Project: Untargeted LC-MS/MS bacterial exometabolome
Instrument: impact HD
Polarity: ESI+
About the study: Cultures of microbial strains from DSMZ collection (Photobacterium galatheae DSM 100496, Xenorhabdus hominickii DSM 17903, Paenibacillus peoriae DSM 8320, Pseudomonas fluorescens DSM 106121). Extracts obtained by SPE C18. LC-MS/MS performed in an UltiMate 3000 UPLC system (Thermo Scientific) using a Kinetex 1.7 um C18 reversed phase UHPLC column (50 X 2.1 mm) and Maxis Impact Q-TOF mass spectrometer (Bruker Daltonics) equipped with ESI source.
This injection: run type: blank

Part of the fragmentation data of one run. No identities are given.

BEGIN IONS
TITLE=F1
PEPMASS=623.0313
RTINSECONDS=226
289.9241 4
331.9394 9
351.9472 7
353.9447 6
393.9594 18
395.9561 4
413.9687 11
415.9634 12
455.9796 17
457.9779 5
475.9878 18
477.9836 33
478.9824 4
540.0034 86
541.0047 9
558.0137 34
559.0196 4
623.0320 100
END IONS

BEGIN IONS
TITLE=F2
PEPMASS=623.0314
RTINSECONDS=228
289.9257 5
331.9391 7
351.9477 8
393.9604 14
413.9693 11
415.9630 14
455.9806 15
457.9767 5
475.9879 18
477.9828 32
478.9854 5
540.0023 81
541.0093 8
558.0142 28
623.0310 100
END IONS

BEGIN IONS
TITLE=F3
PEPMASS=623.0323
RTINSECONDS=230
289.9232 5
331.9407 8
351.9468 10
353.9447 5
393.9608 17
413.9666 12
415.9626 11
455.9798 17
457.9756 5
475.9876 22
477.9838 30
478.9799 4
540.0034 91
541.0063 9
558.0143 34
623.0324 100
END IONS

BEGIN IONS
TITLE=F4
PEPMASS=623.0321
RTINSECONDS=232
289.9254 6
290.9112 4
331.9379 9
351.9475 7
393.9599 18
413.9671 11
415.9638 12
455.9812 16
457.9775 5
475.9889 18
477.9828 31
478.9801 4
540.0018 80
541.0052 10
558.0145 30
559.0201 4
623.0311 100
END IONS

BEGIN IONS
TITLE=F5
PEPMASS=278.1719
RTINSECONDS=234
84.0321 6
91.0076 47
92.0112 5
103.0103 5
105.0266 65
115.0131 12
117.0291 72
118.0321 5
129.0314 25
141.0330 12
155.0514 48
156.0548 6
178.0477 28
179.0546 38
191.0571 100
192.0631 29
193.0722 16
203.0589 30
204.0662 32
205.0742 53
206.0775 8
207.0905 6
217.0754 12
218.0840 74
219.0884 12
233.1091 95
234.1128 16
278.1715 45
END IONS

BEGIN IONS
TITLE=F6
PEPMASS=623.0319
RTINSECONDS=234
331.9402 7
351.9467 5
353.9422 5
393.9614 15
413.9663 9
415.9634 11
455.9798 12
457.9761 4
475.9869 16
477.9843 29
540.0031 78
541.0071 9
558.0143 29
559.0187 5
623.0326 100
END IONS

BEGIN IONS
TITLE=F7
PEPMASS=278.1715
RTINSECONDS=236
84.0329 6
91.0077 49
103.0109 6
105.0265 64
115.0131 17
117.0292 70
118.0315 7
129.0314 24
141.0335 11
155.0514 42
156.0548 8
178.0469 29
179.0546 38
190.0483 5
191.0569 100
192.0628 28
193.0717 15
203.0581 29
204.0658 36
205.0742 54
206.0768 8
207.0901 5
217.0756 13
218.0838 72
219.0872 12
233.1088 80
234.1122 15
278.1720 39
END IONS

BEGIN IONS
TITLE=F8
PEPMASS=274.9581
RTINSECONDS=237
84.0323 4
91.0078 43
98.9301 5
103.0098 4
105.0260 53
115.0133 13
116.9450 5
117.0295 62
129.0303 21
141.0346 14
153.0348 4
155.0520 30
165.0398 6
178.0470 31
179.0553 27
190.0497 6
191.0567 100
192.0653 22
193.0741 20
194.9715 4
202.0503 5
203.0596 32
204.0656 35
205.0744 49
217.0766 15
218.0839 74
231.0920 7
233.1087 79
END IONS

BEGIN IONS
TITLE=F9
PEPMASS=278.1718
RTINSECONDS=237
84.0328 9
91.0079 46
98.9310 6
103.0112 5
105.0270 58
106.0303 6
115.0136 11
117.0291 74
118.0325 7
129.0319 25
141.0331 9
155.0515 38
178.0474 29
179.0552 34
190.0497 6
191.0570 100
192.0626 25
193.0710 14
203.0580 28
204.0662 29
205.0743 53
206.0794 5
217.0751 10
218.0844 70
219.0875 10
233.1093 81
234.1138 12
278.1726 38
END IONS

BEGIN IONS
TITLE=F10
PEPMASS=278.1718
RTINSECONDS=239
84.0322 10
91.0077 61
98.9302 10
103.0086 7
105.0266 72
115.0132 17
116.9453 7
117.0290 84
128.0228 8
129.0314 29
141.0339 10
155.0519 59
178.0484 30
179.0545 38
191.0573 100
192.0612 25
193.0729 20
194.9725 6
203.0582 38
204.0660 45
205.0743 52
206.0782 6
217.0764 13
218.0832 77
219.0883 18
233.1085 80
234.1131 15
278.1716 43
END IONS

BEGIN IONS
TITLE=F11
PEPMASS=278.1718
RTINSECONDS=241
84.0337 7
91.0076 42
98.9302 10
105.0265 60
115.0128 13
116.9452 7
117.0292 68
118.0335 6
129.0312 23
141.0319 7
155.0523 40
178.0475 27
179.0544 46
191.0567 100
192.0616 24
193.0718 15
194.9742 6
203.0587 25
204.0655 36
205.0740 57
206.0783 11
207.0909 5
217.0762 9
218.0842 69
219.0884 17
233.1100 81
234.1130 14
278.1725 43
END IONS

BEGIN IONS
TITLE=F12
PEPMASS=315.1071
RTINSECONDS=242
95.0029 4
98.9313 10
104.9901 49
110.0311 4
116.9441 5
134.9595 7
149.0245 100
150.0278 6
151.0359 4
152.9713 4
164.9384 4
176.9606 5
194.9721 14
212.9853 4
256.2345 4
274.9558 6
END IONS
